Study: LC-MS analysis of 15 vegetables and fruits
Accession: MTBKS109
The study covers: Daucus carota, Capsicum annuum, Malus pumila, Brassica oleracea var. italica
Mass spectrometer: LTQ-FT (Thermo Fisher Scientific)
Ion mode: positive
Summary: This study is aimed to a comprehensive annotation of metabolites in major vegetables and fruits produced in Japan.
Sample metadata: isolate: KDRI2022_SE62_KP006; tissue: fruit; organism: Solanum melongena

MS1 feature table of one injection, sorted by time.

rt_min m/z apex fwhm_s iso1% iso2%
50.44 677.274 2.1e4 29 - -
50.44 341.197 1.9e4 19 - -
50.44 727.259 1.9e4 15 - -
50.49 636.316 1.0e5 16 34 -
50.49 511.217 2.5e4 18 - -
50.49 1150.536 1.9e4 18 - -
50.49 1157.527 1.3e4 39 - -
50.55 509.201 1.7e4 43 - -
50.55 1062.548 1.4e4 29 - -
50.61 324.207 3.6e4 1102 - -
50.61 1175.373 2.4e4 19 62 -
50.67 757.197 1.1e5 22 - -
50.67 1029.524 5.2e4 16 52 -
50.67 308.172 3.7e4 34 - -
50.67 954.503 2.6e4 114 - -
50.67 586.334 1.5e4 26 - -
50.74 626.341 1.6e4 27 - -
50.82 508.310 1.9e4 46 - -
50.82 392.288 1.1e4 31 - -
50.97 632.285 6.3e4 21 - -
50.97 430.280 3.8e4 18 26 -
50.97 478.264 3.3e4 18 - -
50.97 662.302 2.8e4 28 - -
50.97 921.252 1.9e4 90 - -
50.97 1043.541 1.8e4 18 - -
50.97 847.067 1.4e4 30 - -
50.97 489.173 1.4e4 18 - -
50.97 846.296 1.2e4 32 - -
51.02 377.216 1.2e5 25 18 -
51.02 421.181 1.1e5 25 22 -
51.02 325.084 9.1e4 30 15 15
51.02 684.384 4.9e4 51 37 -
51.02 1031.533 3.4e4 46 - -
51.02 845.282 2.9e4 42 - -
51.02 457.211 1.6e4 12 - -
51.02 591.172 1.6e4 16 - -
51.02 751.770 1.4e4 133 - -
51.06 1073.552 1.2e5 20 58 -
51.06 430.127 1.2e5 25 - -
51.06 843.270 6.5e4 144 - -
51.06 230.139 6.1e4 20 - -
51.06 412.270 5.9e4 11 - -
51.06 415.163 5.8e4 20 - -
51.06 456.190 2.9e4 20 - -
51.06 474.164 2.7e4 20 - -
51.06 619.242 2.7e4 16 - -
51.06 682.364 2.2e4 39 - -
51.06 646.284 2.1e4 18 - -
51.06 399.185 1.4e4 15 - -
51.06 1122.356 1.3e4 30 - -
51.06 1125.887 1.3e4 13 - -
51.11 627.243 2.5e4 20 - -
51.11 962.243 2.1e4 183 - -
51.11 967.409 1.7e4 41 - -
51.11 367.208 1.6e4 20 - -
51.11 284.058 1.2e4 20 - -
51.16 693.277 9.5e4 18 41 -
51.16 661.286 4.2e4 29 - -
51.16 376.232 2.2e4 25 - -
51.16 324.076 1.3e4 34 - -
51.24 844.271 3.2e4 133 - -
51.24 1017.391 2.5e4 25 - -
51.32 919.249 1.2e5 300 46 -
51.32 616.289 6.7e4 22 31 -
51.32 416.300 4.2e4 18 - -
51.32 444.260 3.2e4 26 - -
51.32 657.244 2.8e4 25 - -
51.32 1189.573 2.5e4 13 - -
51.32 1015.382 2.0e4 20 - -
51.32 586.338 1.5e4 36 - -
51.39 524.213 3.8e4 17 - -
51.39 753.444 2.4e4 25 - -
51.39 899.500 2.1e4 25 - -
51.39 750.371 1.5e4 42 - -
51.54 620.321 1.1e5 22 28 -
51.54 1125.616 8.2e4 16 75 -
51.54 561.353 8.1e4 19 34 -
51.54 1125.373 5.6e4 16 107 -
51.54 641.249 4.1e4 19 37 -
51.54 330.133 3.2e4 19 - -
51.54 291.143 2.7e4 22 - -
51.54 368.191 2.6e4 16 - -
51.54 362.253 2.6e4 82 - -
51.54 327.216 2.6e4 27 - -
51.54 333.155 1.4e4 15 - -
51.54 574.279 1.2e4 21 - -
51.60 565.228 4.1e4 18 - -
51.60 868.501 2.8e4 140 - -
51.60 561.162 2.4e4 22 - -
51.60 1031.545 2.2e4 27 - -
51.66 866.489 3.3e4 15 - -
51.66 457.208 1.3e4 14 - -
51.66 577.284 1.2e4 14 - -
51.71 1244.609 1.3e5 19 67 25
51.71 323.185 2.9e4 42 - -
51.71 341.195 2.8e4 30 - -
51.76 531.151 1.5e4 21 - -
51.76 579.362 1.4e4 27 - -
51.76 1031.522 1.4e4 67 - -
51.76 239.211 1.2e4 23 - -
51.85 343.212 4.3e4 23 - -
51.85 762.350 4.0e4 20 - -
51.85 677.019 3.4e4 454 - -
51.85 1150.384 3.1e4 17 - -
51.85 383.184 1.3e4 43 - -
51.85 446.275 1.2e4 60 - -
51.85 389.043 1.1e4 32 - -
52.04 969.469 7.6e4 18 - -
52.04 563.369 2.5e4 24 48 -
52.04 659.259 2.4e4 32 - -
52.04 1016.395 1.3e4 49 - -
52.14 547.144 1.5e4 24 - -
52.34 1136.562 1.2e5 24 65 -
52.34 612.363 9.8e4 35 39 -
52.34 1115.530 4.3e4 29 61 -
52.34 798.268 1.6e4 74 - -
52.45 343.211 4.1e4 27 - -
52.45 561.353 3.6e4 30 - -
52.45 1013.376 1.7e4 59 - -
52.45 523.214 1.4e4 21 - -
52.58 416.300 6.5e4 32 18 -
52.58 713.265 6.2e4 15 - -
52.58 748.302 3.2e4 15 - -
52.64 340.211 6.4e4 23 - -
52.64 565.227 3.1e4 23 - -
52.64 753.441 2.9e4 27 43 -
52.64 481.219 2.3e4 15 - -
52.64 357.236 1.6e4 15 - -
52.64 921.253 1.1e4 79 - -
52.70 292.082 2.1e4 21 - -
52.70 485.250 1.3e4 23 - -
52.83 741.201 1.0e5 16 38 -
52.83 1186.637 8.7e4 16 68 27
52.83 1203.586 4.0e4 17 57 -
52.83 396.274 3.1e4 12 - -
52.83 376.233 1.4e4 21 - -
52.89 327.216 1.4e5 22 18 -
52.89 684.386 3.0e4 37 42 -
52.89 613.690 2.6e4 37 - -
52.89 510.327 1.7e4 41 - -
52.89 629.368 1.2e4 63 - -
52.97 309.206 8.7e4 27 16 -
52.97 486.291 5.7e4 26 - -
52.97 563.368 3.3e4 30 - -
52.97 325.199 2.8e4 64 - -
52.97 747.085 2.0e4 61 - -
52.97 590.321 1.9e4 24 - -
52.97 370.258 1.5e4 32 - -
53.06 1103.359 5.1e4 26 62 -
53.06 391.284 3.1e4 69 - -
53.14 845.285 1.0e5 70 42 -
53.14 657.244 4.9e4 32 46 -
53.14 612.644 2.3e4 121 - -
53.23 207.159 7.9e4 38 - -
53.23 523.217 5.4e4 26 22 -
53.32 618.305 1.1e5 31 35 -
53.32 626.343 5.6e4 55 39 -
53.32 1017.403 2.9e4 49 56 -
53.32 224.185 2.3e4 32 - -
53.32 510.211 2.1e4 55 - -
53.40 446.276 8.1e4 34 25 -
53.40 639.235 1.2e4 27 - -
53.49 388.269 1.2e5 23 20 -
53.49 343.212 1.8e4 35 - -
53.49 1018.390 1.5e4 34 - -
53.59 591.169 3.0e4 24 - -
53.59 814.489 1.5e4 40 - -
53.69 608.332 4.9e4 130 44 -
53.80 416.300 3.2e4 17 - -
53.89 764.365 5.9e4 15 47 -
53.89 600.294 5.8e4 23 - -
53.89 611.785 3.5e4 19 - -
53.89 1229.470 2.6e4 66 63 -
53.98 489.175 8.0e4 23 27 -
53.98 1015.380 6.4e4 41 55 -
54.04 508.219 1.8e4 22 - -
54.12 659.270 1.2e4 33 - -
54.19 572.291 8.5e4 21 - -
54.19 375.201 4.1e4 24 - -
54.19 609.182 1.5e4 21 - -
54.19 464.288 1.4e4 20 - -
54.19 411.112 1.1e4 44 - -
54.26 448.246 2.8e4 21 - -
54.26 748.640 1.9e4 83 - -
54.26 964.823 1.6e4 108 - -
54.26 615.791 1.3e4 60 - -
54.33 359.206 3.3e4 32 24 -
54.33 739.432 1.5e4 47 - -
54.33 257.175 1.4e4 20 - -
54.33 444.259 1.3e4 16 - -
54.40 1031.541 1.3e5 15 50 20
54.40 1272.635 4.9e4 21 65 37
54.40 885.482 2.3e4 20 - -
54.40 894.525 1.5e4 15 - -
54.40 577.376 1.2e4 22 - -
54.45 786.487 6.2e4 26 47 -
54.45 1103.358 5.2e4 13 61 -
54.45 867.474 3.3e4 17 - -
54.45 1016.395 1.7e4 39 - -
54.45 869.492 1.5e4 39 - -
54.52 677.282 1.2e4 38 - -
54.52 1217.598 1.2e4 35 - -
54.62 784.472 9.0e4 31 50 -
54.62 372.274 3.3e4 19 - -
54.76 433.242 2.9e4 18 - -
54.76 451.159 1.2e4 171 - -
54.85 600.294 6.7e4 29 35 18
54.85 1103.359 4.9e4 20 - -
54.85 565.229 2.0e4 17 - -
54.92 1019.409 1.5e4 43 - -
54.92 323.184 1.3e4 15 - -
54.92 376.233 1.3e4 35 - -
54.98 493.206 9.9e4 48 30 -
54.98 444.331 1.4e4 46 - -
55.04 567.249 7.9e4 19 39 -
55.04 489.175 6.8e4 26 28 -
55.04 631.376 1.2e4 89 - -
55.10 1231.477 5.7e4 30 63 -
55.10 764.450 2.8e4 23 - -
55.10 868.506 1.1e4 144 - -
55.18 1232.479 3.5e4 34 - -
55.18 1227.452 2.9e4 107 70 -
55.29 521.165 2.4e4 27 - -
55.29 462.270 2.4e4 23 - -
55.29 1247.494 1.3e4 37 - -
55.29 512.155 1.1e4 50 - -
55.36 523.253 5.1e4 23 28 -
55.36 429.300 3.6e4 16 - -
55.36 592.337 2.6e4 37 - -
55.36 613.685 2.3e4 38 - -
55.42 559.337 4.1e4 37 - -
55.42 591.249 2.7e4 15 43 -
55.42 591.353 2.0e4 16 - -
55.42 357.190 1.4e4 60 - -
55.48 591.170 7.8e4 22 31 -
55.48 1017.398 7.4e4 32 49 23
55.48 491.251 1.2e4 23 - -
55.56 483.235 6.3e4 23 20 -
55.61 375.201 8.1e4 32 - -
55.61 612.363 7.9e4 154 40 10
55.61 697.308 2.8e4 24 - -
55.61 593.217 2.5e4 19 - -
55.61 609.183 2.4e4 32 - -
55.61 411.113 2.2e4 32 - -
55.61 611.234 2.0e4 32 - -
55.61 312.254 1.6e4 15 - -
55.66 630.374 3.3e4 95 - -
55.66 482.258 2.4e4 16 - -
55.66 465.232 2.2e4 16 - -
55.66 398.291 1.3e4 24 - -
55.82 602.310 8.8e4 25 32 -
55.82 628.359 5.1e4 83 39 -
55.82 679.295 2.2e4 74 43 -
55.90 561.353 2.0e4 32 - -
55.90 509.200 1.8e4 68 - -
55.90 661.285 1.5e4 27 51 -
55.90 959.664 1.2e4 41 - -
55.96 525.233 1.1e5 27 28 -
55.96 600.293 3.1e4 22 - -
55.96 380.219 2.1e4 13 - -
55.96 675.267 1.8e4 27 42 -
55.96 962.238 1.4e4 65 - -
55.96 513.389 1.1e4 36 - -
56.03 764.448 1.1e5 27 46 -
56.03 450.262 6.3e4 22 - -
56.03 521.238 4.9e4 17 - -
56.03 762.433 3.0e4 22 - -
56.03 448.270 2.1e4 27 - -
56.03 452.257 1.9e4 22 - -
56.03 542.260 1.6e4 32 - -
56.03 556.275 1.6e4 22 - -
56.11 641.249 2.1e4 19 - -
56.26 1117.543 7.1e4 19 70 -
56.26 608.331 5.0e4 23 40 -
56.26 523.254 3.0e4 19 - -
56.26 577.372 1.9e4 23 - -
56.26 492.194 1.7e4 33 - -
56.26 959.677 1.2e4 39 - -
56.42 559.337 5.8e4 28 - -
56.42 396.274 4.6e4 19 - -
56.42 543.344 1.6e4 37 - -
56.50 1229.465 5.4e4 64 70 36
56.50 953.472 5.2e4 15 55 25
56.50 844.272 1.4e4 145 - -
56.58 410.202 1.2e5 20 - -
56.58 582.283 5.0e4 15 - -
56.58 431.131 3.7e4 20 - -
56.58 766.463 3.5e4 29 34 -
56.58 415.157 2.5e4 20 - -
56.58 1045.550 2.5e4 35 - -
56.58 290.087 1.7e4 20 - -
56.58 633.292 1.6e4 45 - -
56.58 488.121 1.5e4 20 - -
56.58 475.287 1.3e4 41 - -
56.66 398.290 1.3e5 15 30 -
56.66 572.290 5.9e4 19 - -
56.66 784.470 3.7e4 28 48 -
56.66 293.211 2.2e4 28 - -
56.66 964.819 1.6e4 98 - -
56.66 610.571 1.6e4 28 - -
56.75 450.262 4.0e4 28 - -
56.75 1227.437 2.2e4 97 55 -
56.75 451.252 2.0e4 17 - -
56.75 365.193 1.3e4 50 - -
56.75 541.264 1.2e4 49 - -
56.83 307.190 4.9e4 40 20 -
56.83 360.237 4.6e4 35 17 -
56.83 466.256 4.0e4 22 - -
56.83 560.307 3.7e4 20 - -
56.83 391.284 3.3e4 183 - -
56.83 325.199 2.8e4 55 - -
56.83 277.216 1.9e4 20 - -
56.83 502.267 1.7e4 17 - -
56.83 289.180 1.2e4 22 - -
56.89 510.234 5.0e4 25 - -
56.89 344.149 4.4e4 20 - -
56.89 747.086 2.3e4 226 - -
56.89 748.640 1.9e4 107 - -
56.89 455.263 1.7e4 83 - -
56.95 1016.383 2.2e4 84 - -
56.95 613.698 2.1e4 50 - -
56.95 501.270 2.1e4 17 - -
56.95 473.274 1.8e4 135 - -
56.95 675.266 1.6e4 16 - -
56.95 970.374 1.5e4 40 68 -
56.95 624.370 1.3e4 35 - -
56.95 284.107 1.2e4 35 - -
57.02 309.089 3.6e4 35 - -
57.02 369.185 2.5e4 25 - -
57.02 412.272 2.0e4 16 - -
57.02 383.173 1.7e4 25 - -
57.02 389.193 1.5e4 16 - -
57.02 398.140 1.4e4 25 - -
57.09 521.237 9.8e4 19 24 -
57.09 546.305 5.1e4 18 - -
57.09 551.261 4.5e4 18 - -
57.09 376.233 4.2e4 30 - -
57.09 282.170 3.9e4 21 - -
57.09 556.275 3.3e4 23 - -
57.09 673.219 2.8e4 51 - -
57.09 444.331 2.3e4 48 - -
57.09 359.206 2.0e4 35 - -
57.09 567.236 1.9e4 18 - -
57.09 962.239 1.4e4 57 - -
57.09 846.066 1.1e4 40 - -
57.17 491.284 2.5e4 59 - -
57.17 685.275 2.5e4 19 - -
57.17 309.206 2.1e4 45 - -
57.17 598.281 1.7e4 27 - -
57.17 1124.100 1.1e4 82 - -
57.24 625.253 1.3e5 19 39 -
57.24 780.441 9.0e4 45 46 -
57.24 561.353 5.3e4 34 - -
57.24 293.211 2.4e4 34 - -
57.24 812.468 1.7e4 42 - -
57.24 357.189 1.2e4 42 - -
57.33 643.266 2.4e4 43 - -
57.33 543.345 1.3e4 30 - -
57.41 782.457 1.4e5 44 45 -
57.41 398.290 7.4e4 21 24 -
57.41 762.434 3.9e4 21 - -
57.41 521.166 3.0e4 34 - -
57.41 343.211 1.7e4 67 - -
57.41 999.394 1.3e4 48 - -
57.51 661.285 2.2e4 61 38 -
57.51 562.356 1.8e4 29 - -
57.51 800.422 1.6e4 28 - -
57.59 446.276 1.0e5 24 23 -
57.59 1135.575 2.6e4 23 - -
57.59 1259.476 2.1e4 28 83 -
57.59 659.272 1.2e4 28 - -
57.65 429.300 5.2e4 18 - -
57.65 823.411 3.1e4 13 - -
57.65 1229.478 2.3e4 23 - -
57.70 1004.505 5.1e4 13 - -
57.70 386.290 1.5e4 14 - -
57.70 717.218 1.4e4 27 - -
57.70 344.242 1.2e4 38 - -
57.75 680.327 1.3e5 32 33 9
57.75 508.312 2.0e4 110 - -
57.75 510.284 1.9e4 18 - -
57.75 701.257 1.7e4 27 - -
57.75 453.226 1.6e4 27 - -
57.75 373.095 1.6e4 23 - -
57.75 529.242 1.2e4 70 - -
57.81 910.479 7.2e4 19 56 -
57.81 471.236 2.6e4 27 - -
57.81 513.268 1.2e4 59 - -
57.89 764.447 1.2e5 23 50 -
57.89 766.462 7.8e4 29 46 30
57.89 625.254 5.2e4 21 42 -
57.89 466.255 2.5e4 17 - -
57.89 493.268 2.0e4 20 - -
57.89 419.170 1.9e4 17 - -
57.89 959.670 1.4e4 98 - -
57.97 493.207 1.2e5 26 27 -
57.97 491.191 1.1e5 22 25 -
57.97 655.266 3.4e4 27 - -
57.97 673.218 2.5e4 40 - -
57.97 1016.387 2.0e4 66 - -
